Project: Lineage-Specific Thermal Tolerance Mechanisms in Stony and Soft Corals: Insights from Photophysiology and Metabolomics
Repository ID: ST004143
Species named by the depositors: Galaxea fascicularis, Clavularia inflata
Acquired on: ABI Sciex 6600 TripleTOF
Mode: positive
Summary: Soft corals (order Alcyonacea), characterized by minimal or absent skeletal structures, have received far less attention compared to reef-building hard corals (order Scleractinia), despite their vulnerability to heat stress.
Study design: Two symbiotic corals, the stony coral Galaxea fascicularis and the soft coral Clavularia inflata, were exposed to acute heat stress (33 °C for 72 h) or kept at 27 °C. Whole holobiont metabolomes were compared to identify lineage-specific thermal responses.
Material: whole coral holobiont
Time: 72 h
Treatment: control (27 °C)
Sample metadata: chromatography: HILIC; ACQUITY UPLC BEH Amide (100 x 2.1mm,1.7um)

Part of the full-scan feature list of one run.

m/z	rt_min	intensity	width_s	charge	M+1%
782.288	0.35	6.0e6	3	-	-
924.362	0.35	4.4e6	2	-	-
799.315	0.36	1.5e7	3	1	45
488.165	0.36	5.9e6	5	-	-
943.357	0.36	4.7e6	3	-	-
674.268	0.36	4.3e6	3	-	-
237.087	0.36	4.2e6	3	-	-
957.373	0.36	3.0e6	3	-	-
630.241	0.37	1.2e7	3	1	31
818.311	0.37	7.4e6	3	1	38
788.300	0.37	6.4e6	3	-	-
774.287	0.37	6.1e6	3	-	-
448.183	0.37	6.0e6	3	-	-
832.327	0.37	5.2e6	3	-	-
836.320	0.37	5.1e6	3	1	42
518.225	0.37	4.4e6	3	-	-
505.192	0.37	4.1e6	3	-	-
703.295	0.37	4.1e6	4	-	-
1044.367	0.37	3.1e6	3	1	65
509.164	0.37	3.1e6	3	-	-
534.220	0.37	2.8e6	3	-	-
523.203	0.37	2.7e6	3	-	-
587.197	0.37	2.2e6	3	-	-
1053.367	0.37	1.6e6	3	-	-
928.320	0.38	1.4e7	3	1	48
914.304	0.38	1.2e7	3	1	43
392.145	0.38	1.1e7	4	1	22
933.335	0.38	1.0e7	8	1	50
430.101	0.38	9.1e6	3	1	17
804.308	0.38	8.5e6	3	1	39
1028.373	0.38	6.9e6	5	1	52
1014.357	0.38	5.9e6	3	1	50
896.332	0.38	5.4e6	4	1	44
613.213	0.38	5.4e6	5	1	44
744.288	0.38	5.3e6	3	-	-
414.127	0.38	5.1e6	3	-	-
525.139	0.38	4.8e6	3	-	-
1000.339	0.38	4.6e6	3	1	57
423.187	0.38	4.5e6	3	-	-
622.237	0.38	4.4e6	3	-	-
364.114	0.38	4.2e6	3	-	-
443.177	0.38	4.1e6	3	-	-
462.149	0.38	3.3e6	3	-	-
509.188	0.38	3.3e6	3	-	-
490.193	0.38	3.2e6	4	-	-
1058.383	0.38	3.1e6	3	-	-
478.123	0.38	2.9e6	3	-	-
664.253	0.38	2.4e6	3	-	-
650.242	0.38	2.3e6	3	-	-
495.209	0.38	1.9e6	3	-	-
711.273	0.38	1.8e6	3	-	-
616.189	0.38	1.7e6	3	-	-
545.236	0.38	1.7e6	2	-	-
1039.351	0.38	1.7e6	3	-	-
879.303	0.38	1.5e6	5	-	-
889.309	0.39	1.4e7	5	1	46
564.230	0.39	1.3e7	4	1	24
875.293	0.39	1.1e7	5	1	43
919.318	0.39	1.0e7	4	1	50
757.267	0.39	9.7e6	4	1	43
640.187	0.39	6.7e6	4	-	-
569.185	0.39	5.1e6	5	-	-
1042.389	0.39	5.0e6	4	1	61
674.240	0.39	3.7e6	3	-	-
422.156	0.39	3.2e6	3	-	-
629.185	0.39	3.1e6	3	-	-
656.161	0.39	2.8e6	3	-	-
483.179	0.39	2.5e6	6	-	-
624.215	0.39	2.4e6	3	-	-
572.162	0.39	2.2e6	3	-	-
749.263	0.39	2.0e6	5	-	-
75.473	0.39	1.8e6	3	-	-
767.359	0.39	1.5e6	3	-	-
71.804	0.40	1.1e7	3	-	-
668.216	0.40	1.1e7	3	-	-
616.225	0.40	7.2e6	4	-	-
618.204	0.40	6.4e6	4	-	-
532.168	0.40	5.5e6	5	-	-
479.166	0.40	5.2e6	2	-	-
641.220	0.40	5.1e6	5	1	32
506.177	0.40	3.8e6	4	-	-
225.112	0.40	3.8e6	3	-	-
707.240	0.40	3.7e6	3	-	-
71.916	0.40	3.4e6	3	-	-
760.271	0.40	3.4e6	5	-	-
606.241	0.40	3.0e6	4	-	-
504.138	0.40	2.4e6	5	-	-
843.303	0.40	2.4e6	6	-	-
460.112	0.40	2.0e6	5	-	-
704.291	0.40	1.9e6	6	-	-
483.149	0.41	1.1e7	5	1	25
554.150	0.41	1.1e7	3	1	21
499.123	0.41	1.1e7	5	1	25
528.182	0.41	9.4e6	3	1	23
524.162	0.41	9.2e6	3	-	-
657.350	0.41	9.0e6	3	1	30
563.198	0.41	8.1e6	2	-	-
571.188	0.41	8.0e6	3	1	24
516.172	0.41	7.3e6	2	-	-
610.199	0.41	5.4e6	3	-	-
649.210	0.41	5.0e6	3	-	-
536.151	0.41	4.8e6	2	-	-
746.252	0.41	4.7e6	5	1	35
557.173	0.41	4.6e6	3	-	-
602.209	0.41	4.5e6	3	-	-
684.187	0.41	4.5e6	3	-	-
585.159	0.41	4.4e6	5	-	-
407.120	0.41	4.4e6	5	-	-
570.124	0.41	4.1e6	3	-	-
605.207	0.41	3.8e6	6	1	52
492.161	0.41	3.8e6	3	-	-
483.208	0.41	3.7e6	5	-	-
732.236	0.41	3.6e6	4	-	-
559.166	0.41	3.6e6	3	-	-
406.161	0.41	3.5e6	3	-	-
515.138	0.41	3.5e6	3	-	-
690.272	0.41	3.2e6	3	-	-
425.167	0.41	3.0e6	3	-	-
775.241	0.41	2.6e6	3	-	-
801.295	0.41	2.6e6	4	-	-
574.214	0.41	2.5e6	3	-	-
497.188	0.41	2.4e6	5	-	-
453.162	0.41	2.3e6	5	-	-
720.274	0.41	2.2e6	4	-	-
71.803	0.41	2.1e6	3	-	-
718.221	0.41	2.1e6	5	-	-
511.205	0.41	1.9e6	4	-	-
378.129	0.41	1.9e6	3	-	-
464.178	0.41	1.6e6	3	-	-
427.182	0.41	1.5e6	4	-	-
578.211	0.41	1.3e6	4	-	-
395.108	0.42	1.4e7	3	-	-
491.177	0.42	1.0e7	2	-	-
559.143	0.42	1.0e7	3	-	-
632.184	0.42	9.1e6	3	-	-
654.262	0.42	8.8e6	3	-	-
621.208	0.42	8.5e6	5	1	32
399.151	0.42	6.9e6	3	-	-
604.224	0.42	6.7e6	3	-	-
621.251	0.42	6.2e6	3	-	-
481.193	0.42	6.0e6	5	-	-
665.242	0.42	5.8e6	3	1	52
429.162	0.42	4.9e6	2	-	-
522.139	0.42	4.3e6	3	-	-
787.278	0.42	3.6e6	5	-	-
723.360	0.42	3.4e6	7	-	-
75.359	0.42	3.1e6	3	-	-
529.153	0.42	2.9e6	3	-	-
445.076	0.42	2.7e6	3	-	-
385.041	0.42	2.6e6	5	-	-
730.259	0.42	2.4e6	5	-	-
581.211	0.42	2.3e6	3	-	-
704.244	0.42	2.0e6	4	-	-
467.177	0.42	1.9e6	3	-	-
579.205	0.44	1.5e7	3	-	-
593.209	0.44	1.4e7	4	1	24
607.224	0.44	1.4e7	5	1	35
540.194	0.44	9.9e6	3	-	-
496.156	0.44	7.1e6	5	-	-
488.276	0.44	6.6e6	3	-	-
1026.394	0.44	6.5e6	3	-	-
477.198	0.44	5.3e6	5	-	-
650.192	0.44	5.2e6	3	-	-
543.229	0.44	4.9e6	4	-	-
584.222	0.44	4.7e6	4	-	-
857.320	0.44	4.1e6	6	1	37
496.280	0.44	3.3e6	7	-	-
86.476	0.44	2.5e6	3	-	-
369.067	0.44	2.3e6	5	-	-
514.166	0.44	2.1e6	4	-	-
591.240	0.44	1.8e6	5	-	-
561.182	0.44	1.6e6	4	-	-
676.246	0.45	1.2e7	5	1	36
494.178	0.45	9.7e6	3	-	-
367.125	0.45	8.9e6	3	-	-
506.224	0.45	5.4e6	3	-	-
520.241	0.45	5.2e6	3	-	-
533.235	0.45	4.9e6	3	-	-
529.214	0.45	4.9e6	4	-	-
716.242	0.45	4.6e6	4	-	-
418.197	0.45	4.5e6	3	-	-
480.161	0.45	3.7e6	3	-	-
598.312	0.45	2.9e6	5	-	-
748.309	0.45	2.5e6	4	-	-
228.087	0.45	2.1e6	3	-	-
382.124	0.46	1.4e7	3	-	-
493.156	0.46	1.2e7	5	1	20
580.302	0.46	9.7e6	3	1	28
475.182	0.46	8.9e6	3	-	-
648.214	0.46	7.2e6	3	-	-
607.189	0.46	2.5e6	5	-	-
437.131	0.46	2.2e6	3	-	-
538.291	0.46	2.1e6	4	-	-
478.270	0.46	1.2e6	3	-	-
615.339	0.47	8.3e6	3	-	-
468.161	0.47	7.5e6	3	-	-
482.177	0.47	7.1e6	3	-	-
1072.400	0.47	5.4e6	3	1	40
394.161	0.47	5.1e6	3	-	-
571.313	0.47	4.6e6	3	-	-
